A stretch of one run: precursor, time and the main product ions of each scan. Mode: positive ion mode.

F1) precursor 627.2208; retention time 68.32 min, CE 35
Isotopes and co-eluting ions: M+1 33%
443.3402|100 / 460.3597|15 / 461.1840|58 / 478.5458|6 / 479.3696|5
487.9758|8 / 488.7014|52 / 581.2754|3 / 609.3506|4

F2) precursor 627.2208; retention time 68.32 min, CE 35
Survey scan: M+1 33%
443.3104|100 / 460.6906|31 / 461.2911|61 / 487.5753|9 / 488.7064|93
609.3849|6 / 610.4092|3

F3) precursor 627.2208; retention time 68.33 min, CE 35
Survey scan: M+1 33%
443.2223|39 / 444.2888|100 / 445.2557|5 / 460.6978|15 / 461.3235|23
462.2147|65 / 487.9066|4 / 489.0219|44 / 489.8116|59 / 490.8198|7
537.3365|7 / 583.3702|10 / 592.6389|9 / 593.4429|6 / 595.4693|13
597.4003|6 / 610.2944|11 / 611.2078|22

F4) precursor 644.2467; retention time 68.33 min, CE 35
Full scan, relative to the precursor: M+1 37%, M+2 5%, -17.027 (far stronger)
338.2615|27 / 395.0721|25 / 395.7745|36 / 405.3585|40 / 479.3091|34
495.2437|53 / 505.5449|20 / 578.3663|68 / 579.5471|38 / 596.5699|26
597.6677|21 / 599.6832|22 / 606.5190|31 / 607.5339|25 / 615.1258|26
625.5065|94 / 626.5289|100 / 627.4438|35

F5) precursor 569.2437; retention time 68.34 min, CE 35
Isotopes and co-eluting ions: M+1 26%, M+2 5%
179.0963|9 / 275.1675|10 / 291.1418|13 / 309.1802|51 / 327.2395|31
403.2630|22 / 405.2863|22 / 421.1938|35 / 439.2174|21 / 475.4153|16
492.2744|12 / 495.3337|9 / 522.1323|9 / 524.4477|15 / 525.4546|10
550.5034|25 / 551.3503|100 / 559.6241|16

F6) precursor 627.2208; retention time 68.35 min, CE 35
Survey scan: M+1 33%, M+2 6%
443.2504|100 / 460.2938|9 / 461.0916|57 / 477.8276|3 / 478.4355|5
479.5237|4 / 487.7693|4 / 488.7418|46 / 609.5268|4

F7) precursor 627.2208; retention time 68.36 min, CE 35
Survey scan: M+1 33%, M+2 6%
245.0769|4 / 443.3422|100 / 460.6639|28 / 461.2821|59 / 479.3320|6
487.4883|7 / 488.1580|17 / 488.8038|63 / 609.2860|7 / 610.2984|4

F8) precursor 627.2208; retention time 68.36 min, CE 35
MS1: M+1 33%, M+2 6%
443.2817|35 / 444.3748|100 / 461.2808|34 / 462.1020|68 / 463.0099|9
480.4530|6 / 488.0526|11 / 488.8234|25 / 489.7098|79 / 537.1901|9
565.2416|9 / 583.4402|18 / 593.2855|8 / 594.3708|6 / 595.4029|20
597.4196|6 / 610.3505|20 / 611.3350|17

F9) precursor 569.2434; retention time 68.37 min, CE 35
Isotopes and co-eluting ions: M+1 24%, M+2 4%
179.0266|10 / 273.1282|11 / 275.1660|9 / 277.2045|8 / 309.1930|32
327.1898|27 / 403.2447|19 / 405.2928|26 / 421.2607|33 / 439.2374|22
475.3217|22 / 494.3642|11 / 524.4122|15 / 525.4019|9 / 533.3564|7
550.4063|19 / 551.3658|100 / 559.6108|19

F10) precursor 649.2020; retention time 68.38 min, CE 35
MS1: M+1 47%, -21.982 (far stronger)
391.1733|27 / 529.3198|100 / 530.3661|6 / 630.5074|6 / 631.2231|5
640.0200|3

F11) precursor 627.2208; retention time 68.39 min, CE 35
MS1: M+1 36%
367.2864|3 / 443.3712|100 / 460.3415|15 / 461.1297|69 / 478.3977|10
479.4495|14 / 487.7524|5 / 488.7028|51 / 539.4561|5 / 553.5481|4
567.3871|5 / 568.7426|3 / 593.4147|5 / 608.4061|5 / 609.4763|5

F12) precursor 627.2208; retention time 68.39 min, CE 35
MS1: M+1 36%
245.1371|4 / 443.2896|100 / 444.3640|4 / 460.9932|82 / 462.0811|5
479.3524|12 / 488.0149|21 / 488.7073|78 / 489.8381|3 / 523.3024|4
563.3060|3 / 581.2082|4 / 593.2346|5 / 609.3741|7

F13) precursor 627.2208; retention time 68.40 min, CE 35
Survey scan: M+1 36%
443.3197|30 / 444.3075|100 / 445.1230|8 / 460.9837|13 / 461.8712|92
463.0546|8 / 480.4340|13 / 488.3412|11 / 489.0214|39 / 489.8069|63
490.9808|7 / 537.3413|9 / 565.3198|14 / 583.4501|13 / 595.3363|24
597.6339|9 / 610.6573|28 / 611.4028|33

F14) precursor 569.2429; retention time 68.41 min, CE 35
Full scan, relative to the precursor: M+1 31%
181.0585|9 / 275.1259|10 / 291.1922|10 / 309.1417|36 / 317.2541|9
327.1932|32 / 403.3477|20 / 405.3130|14 / 421.3051|32 / 439.3208|11
475.3534|13 / 492.3145|9 / 495.1364|8 / 523.4774|8 / 524.4432|15
550.3880|24 / 551.4437|100 / 559.6126|10

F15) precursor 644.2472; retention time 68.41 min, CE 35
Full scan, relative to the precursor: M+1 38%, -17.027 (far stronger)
194.8515|19 / 388.2449|21 / 424.2536|41 / 432.2559|35 / 467.5558|32
495.3623|61 / 513.2200|26 / 514.6870|22 / 545.6795|29 / 554.4106|28
570.5569|22 / 598.5319|20 / 607.2967|23 / 608.3223|20 / 625.5207|100
626.5871|95 / 627.4836|64 / 634.4643|46

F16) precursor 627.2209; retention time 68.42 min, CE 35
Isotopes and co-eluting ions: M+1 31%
253.1018|3 / 323.2073|5 / 383.3725|3 / 443.2562|100 / 460.3851|17
461.2280|72 / 477.4134|4 / 478.3936|7 / 479.4337|38 / 488.4197|32
489.1084|21 / 496.8406|5 / 497.4651|7 / 553.4353|4 / 581.3729|4
608.5528|7 / 609.4742|18

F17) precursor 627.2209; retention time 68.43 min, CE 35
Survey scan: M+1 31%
245.0741|5 / 443.3204|100 / 444.3989|10 / 460.2569|10 / 461.1439|81
462.2327|8 / 479.3676|35 / 480.4595|9 / 488.3976|72 / 489.0197|47
489.8144|5 / 497.3932|14 / 523.3128|5 / 581.4029|4 / 591.4550|4
593.0574|4 / 609.4496|23 / 610.4377|8

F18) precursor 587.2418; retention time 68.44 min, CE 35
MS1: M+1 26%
271.2567|6 / 298.3152|7 / 299.1907|100 / 300.1816|3 / 301.1925|11
514.3748|3 / 543.4382|6 / 568.5533|5 / 569.4156|23

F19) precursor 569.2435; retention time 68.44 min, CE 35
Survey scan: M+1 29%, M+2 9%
179.1110|8 / 181.0787|8 / 241.2349|7 / 273.1605|7 / 309.0622|37
327.1348|24 / 403.2742|33 / 405.2154|19 / 421.4150|31 / 439.2969|17
475.3951|10 / 492.3697|12 / 493.4049|12 / 524.4173|19 / 525.4573|14
550.3791|23 / 551.4476|100 / 559.6253|15

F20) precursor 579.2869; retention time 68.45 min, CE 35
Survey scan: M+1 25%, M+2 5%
177.1524|6 / 191.1544|6 / 207.0219|7 / 209.0511|24 / 219.1884|16
221.1698|7 / 235.1181|8 / 251.2005|6 / 257.1828|9 / 297.1534|6
327.3486|6 / 359.3140|100 / 431.3528|10 / 449.2111|89 / 542.9062|6
543.5480|7 / 560.4670|10 / 561.4376|46

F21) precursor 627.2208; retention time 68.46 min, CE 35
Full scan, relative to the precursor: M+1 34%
253.1052|6 / 383.1156|5 / 443.3326|100 / 460.3560|23 / 461.2355|69
463.4855|5 / 477.4543|7 / 478.5209|27 / 479.3459|96 / 487.4269|4
488.3992|42 / 489.0768|22 / 496.4345|5 / 497.3086|11 / 593.4354|5
595.4105|7 / 608.4708|9 / 609.3723|29

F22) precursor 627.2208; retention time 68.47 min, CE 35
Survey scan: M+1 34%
383.2094|6 / 439.4576|4 / 443.2522|100 / 444.2545|22 / 453.2307|6
461.0712|74 / 462.2960|7 / 479.4208|64 / 480.4165|15 / 487.1984|5
488.6841|87 / 489.9508|9 / 497.2704|19 / 498.3159|6 / 581.2462|5
582.3659|4 / 609.3500|20 / 610.2049|8

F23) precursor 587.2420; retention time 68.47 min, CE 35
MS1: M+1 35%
211.1333|3 / 239.1836|3 / 271.1501|7 / 298.3425|8 / 299.2014|100
301.2065|13 / 513.2226|3 / 543.4776|6 / 568.3832|6 / 569.3956|24

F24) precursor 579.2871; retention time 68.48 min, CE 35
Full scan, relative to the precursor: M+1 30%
168.9996|6 / 177.1690|5 / 207.0961|6 / 209.0078|18 / 219.1454|14
235.1329|7 / 251.0574|6 / 257.1968|8 / 263.1862|6 / 297.1608|8
311.1298|6 / 325.1586|6 / 359.2241|100 / 385.2825|7 / 431.3630|11
449.2728|85 / 560.6930|9 / 561.3704|36

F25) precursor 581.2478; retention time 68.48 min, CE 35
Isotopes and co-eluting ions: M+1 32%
301.1547|20 / 359.2747|10 / 360.3032|21 / 367.3608|8 / 369.2811|11
387.2676|26 / 406.4053|11 / 411.1948|11 / 413.3888|15 / 429.2930|8
433.2823|55 / 450.3278|22 / 451.3287|24 / 521.4022|16 / 535.5052|13
545.4205|9 / 562.5558|17 / 563.3901|100

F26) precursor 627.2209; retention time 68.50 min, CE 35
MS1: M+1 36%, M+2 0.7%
217.0897|4 / 235.0114|4 / 253.2876|3 / 439.1506|3 / 443.2534|61
460.2734|6 / 461.1072|46 / 478.3993|20 / 479.4299|100 / 487.5961|4
488.2229|4 / 488.9410|23 / 497.1914|23 / 507.2968|5 / 580.4281|5
591.2495|4 / 608.6631|5 / 609.7039|9

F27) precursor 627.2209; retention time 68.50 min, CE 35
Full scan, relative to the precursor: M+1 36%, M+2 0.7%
443.2912|76 / 444.3381|18 / 461.0710|67 / 462.1931|11 / 479.4092|100
480.3466|30 / 488.0148|16 / 488.7764|46 / 489.9735|4 / 497.2406|17
498.2769|7 / 507.0928|6 / 537.4600|7 / 567.1941|4 / 582.2757|6
590.2265|4 / 609.5309|24 / 611.5368|6

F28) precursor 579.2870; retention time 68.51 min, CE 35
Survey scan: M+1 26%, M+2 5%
169.1096|5 / 177.1903|7 / 207.0435|5 / 208.9898|22 / 219.0572|17
221.1113|6 / 235.1537|5 / 251.1930|5 / 257.1782|9 / 263.1375|5
296.9843|7 / 311.1434|5 / 359.2352|100 / 381.1743|5 / 431.4167|5
449.3787|58 / 515.2000|5 / 561.3756|29

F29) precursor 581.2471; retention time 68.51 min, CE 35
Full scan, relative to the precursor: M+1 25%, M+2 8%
301.1948|17 / 359.2542|10 / 360.2634|17 / 367.2305|11 / 369.3007|12
387.1321|31 / 395.0912|10 / 406.4282|10 / 411.2838|14 / 413.3309|15
433.3085|57 / 450.3176|26 / 451.3002|21 / 521.2851|15 / 535.3384|21
545.4328|10 / 562.7682|29 / 563.3845|100

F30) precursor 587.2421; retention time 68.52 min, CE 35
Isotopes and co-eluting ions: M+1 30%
211.1522|4 / 271.2557|6 / 299.2162|100 / 301.2176|11 / 527.3555|3
542.5414|3 / 543.4492|7 / 568.3166|6 / 569.3893|24

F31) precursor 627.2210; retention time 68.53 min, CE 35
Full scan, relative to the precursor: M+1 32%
253.2223|5 / 349.4096|3 / 367.1179|3 / 383.3853|3 / 443.3195|45
460.4503|8 / 461.1664|18 / 478.4208|20 / 479.3636|100 / 488.5685|16
489.2850|3 / 497.3827|14 / 506.0525|4 / 522.8611|4 / 561.4864|6
567.8785|6 / 608.5523|13 / 609.4263|20

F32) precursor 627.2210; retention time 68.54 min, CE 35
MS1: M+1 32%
253.2469|9 / 349.2593|6 / 383.2533|3 / 443.2429|58 / 444.2723|7
460.3962|7 / 461.1808|69 / 479.3806|100 / 480.4554|31 / 497.3751|22
498.4002|6 / 523.2761|7 / 553.8160|6 / 581.4651|6 / 584.5065|4
592.3030|4 / 609.2728|12 / 610.2154|12

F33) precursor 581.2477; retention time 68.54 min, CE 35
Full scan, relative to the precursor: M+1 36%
281.1317|10 / 301.1090|19 / 360.2651|15 / 367.2261|11 / 369.2677|14
387.3104|31 / 406.3997|10 / 411.2206|12 / 413.1964|17 / 429.2955|11
433.2590|59 / 450.3334|19 / 451.3987|18 / 521.4374|15 / 535.3574|16
545.4277|9 / 562.3768|12 / 563.3185|100

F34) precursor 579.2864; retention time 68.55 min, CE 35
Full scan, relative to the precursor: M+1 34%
177.2202|7 / 207.0506|6 / 209.0753|25 / 219.1991|13 / 235.0981|7
251.1466|8 / 257.1890|12 / 297.1839|5 / 325.2194|6 / 326.2955|5
327.3999|5 / 359.1956|100 / 431.3708|6 / 448.2376|6 / 449.3265|77
543.4253|7 / 560.8171|9 / 561.4890|27

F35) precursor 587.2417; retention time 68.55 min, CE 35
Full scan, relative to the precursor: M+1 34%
211.1203|4 / 239.1369|3 / 271.2070|6 / 298.3537|11 / 299.2337|100
300.3043|4 / 301.2188|12 / 542.4221|3 / 543.4419|6 / 568.6089|9
569.5105|22

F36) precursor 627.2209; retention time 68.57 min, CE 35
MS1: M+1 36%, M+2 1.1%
383.3913|4 / 395.2196|5 / 443.2736|42 / 460.9814|20 / 478.6822|36
479.5056|100 / 488.6730|19 / 497.4481|22 / 506.3124|5 / 523.2435|4
551.3478|4 / 552.8708|4 / 553.8831|4 / 561.4218|5 / 565.5972|5
608.2496|11 / 609.3940|20 / 617.7712|5

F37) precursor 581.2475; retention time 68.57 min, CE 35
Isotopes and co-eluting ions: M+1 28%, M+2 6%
281.1374|11 / 301.1152|20 / 360.3619|14 / 367.1214|11 / 369.2391|14
387.2209|28 / 393.1518|8 / 406.3216|8 / 411.2492|9 / 413.1779|15
429.2766|10 / 433.2869|59 / 450.2960|12 / 451.3149|17 / 521.3345|12
535.3003|17 / 562.5034|9 / 563.3447|100

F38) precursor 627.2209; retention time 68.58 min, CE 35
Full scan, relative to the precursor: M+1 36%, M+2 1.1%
253.1500|7 / 443.4001|40 / 444.4427|5 / 461.0223|44 / 462.4186|6
479.3312|100 / 480.4189|31 / 481.3458|5 / 488.5754|27 / 489.5226|7
497.3291|23 / 498.3391|9 / 553.5515|5 / 593.4283|5 / 609.2538|11
610.2784|11 / 611.1790|7 / 618.9616|6

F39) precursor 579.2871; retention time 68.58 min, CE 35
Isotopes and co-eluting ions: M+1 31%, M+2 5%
177.1292|4 / 209.0771|20 / 219.1493|9 / 221.1137|8 / 235.1016|7
251.1924|7 / 257.1749|10 / 297.1882|7 / 311.2228|7 / 327.2767|5
359.2205|100 / 403.2463|4 / 431.3411|9 / 448.1127|6 / 449.2833|64
511.3735|5 / 533.4502|5 / 561.4142|26

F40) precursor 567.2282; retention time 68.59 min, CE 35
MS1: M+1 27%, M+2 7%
387.4410|4 / 418.4127|3 / 419.3033|47 / 437.3267|7 / 445.3136|3
447.4011|6 / 463.3928|6 / 490.2625|4 / 491.4166|32 / 502.3760|4
505.4468|6 / 522.5613|18 / 523.3942|100 / 548.5004|13 / 549.3893|60

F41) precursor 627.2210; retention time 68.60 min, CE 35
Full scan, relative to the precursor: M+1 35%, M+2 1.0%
253.1205|5 / 368.1401|4 / 383.2960|5 / 443.2155|34 / 461.1460|23
477.7676|6 / 478.4958|25 / 479.3798|100 / 480.8026|5 / 488.3482|11
489.0333|16 / 496.6996|7 / 497.4755|16 / 514.3206|4 / 536.3488|4
581.0559|9 / 604.7237|5 / 609.0377|17

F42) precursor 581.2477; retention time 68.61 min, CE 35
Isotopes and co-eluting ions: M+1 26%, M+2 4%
301.1061|18 / 360.3509|8 / 367.1794|10 / 369.2054|16 / 387.3441|21
395.2489|10 / 406.3604|10 / 411.2378|14 / 413.2706|18 / 429.3708|9
433.3547|63 / 450.3270|11 / 451.3885|20 / 521.3552|10 / 535.3846|14
545.3555|9 / 562.7950|25 / 563.4044|100

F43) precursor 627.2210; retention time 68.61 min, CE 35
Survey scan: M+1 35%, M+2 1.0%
253.2608|8 / 385.3239|5 / 443.3391|28 / 444.4003|6 / 460.5455|7
461.2078|22 / 462.3293|5 / 479.3445|100 / 480.3210|18 / 489.5081|6
497.2806|33 / 498.2653|6 / 522.9745|6 / 568.1043|6 / 609.4085|17
610.3130|11 / 611.5121|5 / 618.3391|6

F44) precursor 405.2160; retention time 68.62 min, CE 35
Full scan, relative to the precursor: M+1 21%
130.9695|4 / 197.0630|4 / 209.0411|3 / 213.0987|23 / 227.0373|13
235.0869|7 / 275.2661|21 / 289.0919|3 / 341.2866|9 / 343.3015|3
359.2630|17 / 369.2932|20 / 377.2525|26 / 387.3158|100

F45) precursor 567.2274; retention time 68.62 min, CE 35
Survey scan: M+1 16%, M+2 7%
277.1146|3 / 387.3909|5 / 419.2470|56 / 437.4335|6 / 445.3379|3
447.3002|11 / 463.4797|7 / 490.2721|5 / 491.3644|34 / 502.3514|3
505.5027|6 / 522.5954|19 / 523.3746|100 / 531.4775|3 / 548.4655|13
549.4316|66

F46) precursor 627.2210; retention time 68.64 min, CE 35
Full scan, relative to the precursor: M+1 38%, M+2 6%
253.1233|7 / 323.2775|6 / 367.2405|5 / 368.2469|6 / 385.4283|5
443.2773|27 / 461.0599|19 / 477.5558|9 / 478.5182|26 / 479.4538|100
488.9586|12 / 497.4517|22 / 506.1139|12 / 507.2809|6 / 523.1749|7
552.3513|9 / 608.6413|15 / 609.5758|11

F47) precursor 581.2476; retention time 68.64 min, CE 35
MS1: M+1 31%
281.1711|8 / 301.2046|20 / 367.3023|10 / 369.2561|13 / 387.2117|27
393.2755|7 / 395.2633|9 / 406.4122|7 / 411.1319|13 / 413.1345|19
429.3526|8 / 433.3217|60 / 451.3638|19 / 521.3008|15 / 535.4365|13
545.2803|10 / 562.5062|12 / 563.3686|100

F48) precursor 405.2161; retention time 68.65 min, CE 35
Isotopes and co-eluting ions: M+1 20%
131.1051|4 / 191.1420|3 / 213.1757|19 / 227.1375|11 / 235.0877|7
257.2400|5 / 275.2794|18 / 293.1193|4 / 341.1834|7 / 359.2848|16
369.2360|21 / 377.2948|23 / 387.2710|100

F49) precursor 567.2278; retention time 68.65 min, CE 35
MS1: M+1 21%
387.1545|6 / 419.3047|45 / 437.4484|6 / 445.1933|6 / 447.3647|8
463.3347|8 / 490.3175|5 / 491.3330|33 / 502.4079|3 / 505.4591|6
523.2585|100 / 531.3997|4 / 548.5340|11 / 549.3849|71

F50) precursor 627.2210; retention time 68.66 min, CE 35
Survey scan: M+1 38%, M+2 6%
367.2029|6 / 368.0693|7 / 443.2859|54 / 461.1709|30 / 462.0812|7
479.3788|100 / 480.4307|13 / 488.7606|17 / 497.2306|42 / 498.2975|9
507.1443|9 / 508.4622|7 / 513.4498|7 / 567.0334|7 / 582.3239|6
604.5898|6 / 609.2667|29 / 610.2278|11

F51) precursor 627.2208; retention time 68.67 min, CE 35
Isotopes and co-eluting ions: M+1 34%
323.1969|7 / 367.1124|8 / 368.2944|11 / 443.2420|27 / 460.4207|13
461.1939|14 / 478.5053|41 / 479.3492|100 / 488.2280|10 / 489.0618|11
497.3967|19 / 506.2067|8 / 523.3958|8 / 582.7349|11 / 591.4754|7
608.3689|23 / 609.4503|48 / 612.7925|10

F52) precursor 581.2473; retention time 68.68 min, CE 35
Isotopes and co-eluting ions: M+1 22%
281.1327|8 / 301.0490|21 / 357.2034|7 / 367.1604|9 / 369.2189|14
387.2947|28 / 395.1987|7 / 406.3161|7 / 411.2371|14 / 413.2886|16
429.2837|10 / 433.2906|56 / 451.4012|20 / 521.4280|11 / 535.3129|16
545.4097|7 / 562.4964|11 / 563.3766|100

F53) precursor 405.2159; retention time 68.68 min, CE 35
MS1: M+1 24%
131.0420|4 / 191.1656|3 / 213.0815|20 / 227.1688|12 / 235.2013|8
257.1684|4 / 275.2012|20 / 341.2687|6 / 343.3367|3 / 359.2692|14
369.2624|20 / 377.3578|22 / 387.2669|100

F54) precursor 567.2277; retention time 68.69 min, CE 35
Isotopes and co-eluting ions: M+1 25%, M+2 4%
277.1900|3 / 387.3366|5 / 419.3177|62 / 437.3867|9 / 445.3669|5
447.3105|12 / 463.3102|11 / 490.2433|5 / 491.3403|41 / 502.3537|4
504.8028|3 / 505.5017|6 / 521.4042|4 / 522.3589|14 / 523.4245|100
531.4813|5 / 548.5850|14 / 549.3848|79

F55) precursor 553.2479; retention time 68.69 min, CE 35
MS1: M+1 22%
201.2023|3 / 277.1402|100 / 311.1944|5 / 405.2542|70 / 423.2684|15
477.3085|12 / 535.4108|11

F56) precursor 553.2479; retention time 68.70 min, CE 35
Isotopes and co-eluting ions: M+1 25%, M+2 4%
201.0171|3 / 276.2520|4 / 277.1938|100 / 311.0063|4 / 319.2786|3
404.2758|3 / 405.3256|59 / 423.0446|16 / 477.3010|11 / 535.3500|8

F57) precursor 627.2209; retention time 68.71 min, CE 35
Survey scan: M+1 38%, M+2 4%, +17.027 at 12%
443.2578|36 / 458.9661|20 / 460.2899|16 / 461.3466|15 / 469.4385|10
476.2567|11 / 478.3080|52 / 479.5308|100 / 488.8792|17 / 497.2739|30
527.5517|12 / 538.2741|14 / 552.4006|10 / 555.3751|18 / 603.9319|9
608.5044|29 / 609.4048|47 / 617.4802|12

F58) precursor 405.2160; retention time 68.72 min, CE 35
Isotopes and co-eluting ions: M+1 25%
131.0760|4 / 197.1167|4 / 213.0685|21 / 227.0506|14 / 235.1754|6
257.2317|5 / 275.2992|18 / 341.2872|7 / 359.3018|16 / 369.2359|21
377.3480|24 / 387.2585|100

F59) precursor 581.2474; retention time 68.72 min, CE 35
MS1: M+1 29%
281.1069|6 / 301.1064|16 / 365.2104|7 / 367.1348|6 / 369.2401|10
387.2725|24 / 395.2842|7 / 405.3788|6 / 406.3656|7 / 411.2587|9
413.2617|14 / 429.2296|6 / 433.3558|50 / 451.3283|18 / 521.2337|9
535.3841|13 / 545.3128|7 / 563.2643|100

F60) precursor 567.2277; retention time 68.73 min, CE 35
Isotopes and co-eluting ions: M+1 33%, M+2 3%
277.1425|4 / 333.2819|3 / 387.3802|5 / 419.2939|63 / 437.4700|10
445.3610|7 / 447.2809|9 / 463.4805|10 / 491.2283|48 / 502.1689|3
505.4910|8 / 522.3299|12 / 523.3708|91 / 531.4171|4 / 549.2590|100

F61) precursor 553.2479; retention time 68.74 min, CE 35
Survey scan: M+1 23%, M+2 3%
277.1478|100 / 311.1711|3 / 405.3128|46 / 423.3123|12 / 477.2984|10
535.4105|6

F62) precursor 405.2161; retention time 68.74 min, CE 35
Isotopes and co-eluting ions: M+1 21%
131.0862|4 / 212.9659|22 / 227.1505|13 / 235.1874|7 / 257.2258|6
275.2428|23 / 341.2968|8 / 359.2796|14 / 369.2534|21 / 377.4201|22
387.2643|100

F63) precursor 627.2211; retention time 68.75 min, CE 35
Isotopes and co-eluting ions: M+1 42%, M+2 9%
367.2786|24 / 443.3557|53 / 444.0783|11 / 461.0994|27 / 477.1774|16
478.2380|52 / 479.4440|100 / 488.7527|15 / 497.2349|19 / 499.2834|13
549.3683|12 / 563.2402|10 / 566.8230|18 / 591.3984|14 / 608.1581|46
609.3381|58 / 610.3206|14 / 618.0918|38

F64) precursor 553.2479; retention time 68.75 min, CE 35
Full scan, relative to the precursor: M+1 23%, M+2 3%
277.1651|100 / 278.2257|12 / 311.0479|4 / 405.3307|45 / 406.2936|10
423.1033|16 / 477.3199|9 / 535.4173|6

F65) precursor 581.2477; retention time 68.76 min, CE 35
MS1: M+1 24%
281.1916|8 / 301.1323|14 / 365.2352|7 / 369.1601|13 / 387.2308|25
395.2018|10 / 405.3712|8 / 406.4272|9 / 411.1744|11 / 413.2945|16
429.2920|11 / 433.2824|56 / 451.3726|15 / 521.3237|11 / 535.3818|16
545.3799|9 / 562.2292|10 / 563.3124|100

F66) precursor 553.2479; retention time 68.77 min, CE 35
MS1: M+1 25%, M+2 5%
276.1873|4 / 277.1776|100 / 311.1896|3 / 405.3143|50 / 423.0916|14
477.2397|11 / 535.3792|5

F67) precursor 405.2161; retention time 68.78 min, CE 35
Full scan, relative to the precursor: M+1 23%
131.0086|4 / 197.0422|3 / 213.1077|20 / 227.1769|12 / 235.1572|6
257.2432|5 / 275.2508|20 / 293.2745|5 / 341.3749|8 / 359.1646|15
369.3221|19 / 377.2719|27 / 387.2014|100

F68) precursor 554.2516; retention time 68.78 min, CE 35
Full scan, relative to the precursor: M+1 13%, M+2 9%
277.1460|100 / 278.2323|13 / 311.1108|4 / 405.2941|44 / 406.3251|9
423.0878|16 / 477.2826|8 / 478.4077|3 / 535.3535|5

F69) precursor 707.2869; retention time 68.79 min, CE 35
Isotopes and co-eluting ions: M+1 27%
229.0669|19 / 271.3283|6 / 303.3464|7 / 309.1686|3 / 319.3131|6
327.2834|16 / 331.3295|8 / 345.3351|24 / 362.3529|4 / 363.3474|68
377.3242|10 / 415.2459|40 / 502.8785|11 / 503.5464|40 / 521.3231|57
601.3698|9 / 688.3833|17 / 689.3514|100

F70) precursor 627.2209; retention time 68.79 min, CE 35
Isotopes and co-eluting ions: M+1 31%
323.2839|20 / 367.3336|31 / 407.1976|26 / 443.2344|29 / 461.3117|20
468.8666|21 / 478.4616|30 / 479.4744|67 / 488.9497|20 / 497.4147|15
523.1287|27 / 580.1559|19 / 583.3600|20 / 591.5411|15 / 603.9478|15
608.2697|53 / 609.3580|100 / 617.6429|27

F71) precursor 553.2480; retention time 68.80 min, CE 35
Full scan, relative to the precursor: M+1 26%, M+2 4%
276.2263|5 / 277.1791|100 / 311.1520|4 / 404.6517|6 / 405.4420|40
422.3853|3 / 423.2271|14 / 477.3218|10 / 535.3073|6

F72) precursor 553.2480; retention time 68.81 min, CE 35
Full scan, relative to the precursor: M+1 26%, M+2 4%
201.0485|3 / 277.1727|100 / 278.2022|14 / 311.0932|4 / 405.3036|40
406.3189|9 / 423.0828|15 / 477.3052|10 / 535.3347|3

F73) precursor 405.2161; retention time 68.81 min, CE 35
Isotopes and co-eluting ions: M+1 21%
131.0778|4 / 167.0251|3 / 209.0470|3 / 213.0737|21 / 227.0575|14
235.1107|7 / 257.1472|6 / 275.2475|23 / 277.2322|3 / 293.1568|4
341.2504|8 / 343.3376|4 / 359.2967|14 / 369.3473|21 / 377.3573|26
387.2940|100

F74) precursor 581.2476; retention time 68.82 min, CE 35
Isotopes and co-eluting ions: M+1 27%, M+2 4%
281.1880|15 / 301.2623|17 / 365.3190|8 / 369.3438|16 / 387.2645|28
405.3165|9 / 406.3622|12 / 411.3159|17 / 413.2576|19 / 429.2875|11
433.2644|63 / 451.4331|18 / 517.3312|8 / 521.4412|10 / 535.3082|15
545.3706|10 / 562.7824|22 / 563.5010|100

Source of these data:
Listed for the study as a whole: Petroselinum crispum, blank sample
MS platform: LTQ-FT (Thermo Fisher Scientific)
Sample: tissue: root; organism: Petroselinum crispum; cultivar: Paramount; treatment: cultivation shelf grown, 15N labeled
Dataset: LC-MS analysis of parsley
Accession: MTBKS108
